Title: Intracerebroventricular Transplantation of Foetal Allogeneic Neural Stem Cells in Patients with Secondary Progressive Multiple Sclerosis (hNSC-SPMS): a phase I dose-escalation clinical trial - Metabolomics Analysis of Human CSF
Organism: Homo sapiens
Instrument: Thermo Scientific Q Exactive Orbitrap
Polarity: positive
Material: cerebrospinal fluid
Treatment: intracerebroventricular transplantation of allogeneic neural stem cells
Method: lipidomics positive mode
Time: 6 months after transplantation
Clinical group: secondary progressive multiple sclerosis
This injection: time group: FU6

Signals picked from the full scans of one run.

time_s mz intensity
32 575.016 2.8e5
32 508.990 2.2e5
32 426.987 2.1e5
32 363.955 1.1e5
32 598.977 7.9e4
32 281.952 7.3e4
32 527.960 4.6e4
33 353.070 1.4e5
33 206.027 1.3e5
33 262.177 9.2e4
33 192.138 6.4e4
33 617.004 4.8e4
33 154.084 4.2e4
33 289.980 4.0e4
34 228.268 9.9e4
34 222.005 8.8e4
34 205.159 3.5e4
34 223.169 3.4e4
35 452.998 9.6e4
35 535.001 6.1e4
35 304.008 4.5e4
35 509.993 3.3e4
37 355.028 1.5e5
37 361.036 9.2e4
37 225.148 7.4e4
37 451.002 3.4e4
37 526.963 3.3e4
37 420.331 2.9e4
37 593.157 2.7e4
38 429.047 3.3e5
38 415.127 1.7e5
38 370.995 6.3e4
38 158.154 4.9e4
38 183.011 4.7e4
38 505.198 3.8e4
38 237.185 3.1e4
39 276.193 6.8e4
39 367.041 6.0e4
39 327.008 5.8e4
39 348.990 5.1e4
39 487.279 3.5e4
39 457.198 3.3e4
41 288.992 1.5e5
41 345.046 1.4e5
41 331.188 1.3e5
41 279.030 1.3e5
41 339.042 8.8e4
41 286.036 7.9e4
41 326.064 7.3e4
41 301.012 7.0e4
41 385.119 6.6e4
41 345.059 6.4e4
41 287.034 5.9e4
41 413.191 5.2e4
41 367.028 5.2e4
41 361.024 4.5e4
41 417.124 3.2e4
41 364.951 2.6e4
42 360.958 4.7e4
42 221.117 4.3e4
42 294.242 3.8e4
42 369.262 3.0e4
42 444.960 2.5e4
42 179.076 2.5e4
43 209.153 5.6e4
44 367.245 3.3e4
44 762.178 2.8e4
46 317.089 3.3e5
46 266.069 3.3e5
46 329.126 3.3e5
46 338.108 3.0e5
46 285.117 3.0e5
46 282.050 3.0e5
46 331.105 3.0e5
46 271.048 2.7e5
46 333.118 2.5e5
46 228.021 2.4e5
46 397.083 2.1e5
46 265.089 1.9e5
46 250.055 1.6e5
46 266.087 1.6e5
46 359.119 1.5e5
46 170.117 1.5e5
46 249.057 1.5e5
46 334.116 1.5e5
46 209.011 1.5e5
46 287.097 1.5e5
46 229.019 1.5e5
46 251.037 1.4e5
46 286.099 1.4e5
46 137.719 1.4e5
46 375.030 1.3e5
46 252.035 1.2e5
46 230.000 1.1e5
46 210.990 1.0e5
46 168.102 9.7e4
46 357.139 9.3e4
46 230.981 9.2e4
46 230.998 8.4e4
46 288.078 8.2e4
46 271.065 7.5e4
46 268.089 7.3e4
46 270.068 7.1e4
46 208.031 7.0e4
46 253.996 6.8e4
46 302.057 6.6e4
46 253.016 6.4e4
46 308.116 6.4e4
46 289.076 6.4e4
46 419.065 6.2e4
46 254.014 5.4e4
46 290.058 5.2e4
46 209.029 4.9e4
46 160.133 3.5e4
46 155.118 3.4e4
46 399.347 2.9e4
46 186.112 2.8e4
46 291.038 2.7e4
46 183.113 2.5e4
47 519.196 2.9e5
47 529.290 1.6e5
47 142.035 1.5e5
47 133.065 7.1e4
47 180.978 6.9e4
47 515.275 5.8e4
47 128.107 5.7e4
47 185.128 4.3e4
47 473.552 4.2e4
47 191.000 4.1e4
47 166.054 3.9e4
47 148.133 3.5e4
47 448.117 3.4e4
47 670.242 3.2e4
48 135.080 2.4e5
48 488.300 2.1e5
48 504.296 1.5e5
48 516.332 1.4e5
48 490.280 1.3e5
48 183.061 1.1e5
48 206.077 1.0e5
48 517.291 6.0e4
48 546.305 4.7e4
48 230.175 4.6e4
48 501.295 4.6e4
48 486.995 4.5e4
48 154.097 4.3e4
48 518.311 3.8e4
48 204.090 3.8e4
48 184.133 3.3e4
48 569.192 3.2e4
48 763.178 3.0e4
48 350.002 2.9e4
48 145.097 2.3e4
49 455.253 9.2e4
49 494.173 3.7e4
49 596.224 2.8e4
51 389.015 8.0e4
51 431.004 5.6e4
51 513.006 4.2e4
51 156.102 3.8e4
51 218.175 3.6e4
51 611.166 2.8e4
52 362.957 6.8e4
52 471.018 5.6e4
52 146.117 5.5e4
52 145.133 5.2e4
52 255.232 3.5e4
52 218.106 3.1e4
52 144.102 2.9e4
52 446.981 2.3e4
53 222.055 7.7e4
53 199.039 4.4e4
53 249.185 4.2e4
53 158.049 3.3e4
53 188.176 2.5e4
54 335.125 7.5e4
54 353.069 7.3e4
54 202.129 5.5e4
54 431.315 4.9e4
54 183.098 4.2e4
54 202.056 3.9e4
54 443.253 3.2e4
54 348.039 2.8e4
54 207.149 2.1e4
54 242.089 2.1e4
56 241.036 7.0e4
56 280.954 4.7e4
56 153.102 3.8e4
56 198.989 3.5e4
56 154.084 2.5e4
57 179.076 4.0e4
57 225.072 3.6e4
57 508.189 3.1e4
58 228.269 1.5e5
58 486.095 9.3e4
58 404.993 6.0e4
58 489.224 4.2e4
58 280.263 4.0e4
58 399.177 3.6e4
58 199.075 3.1e4
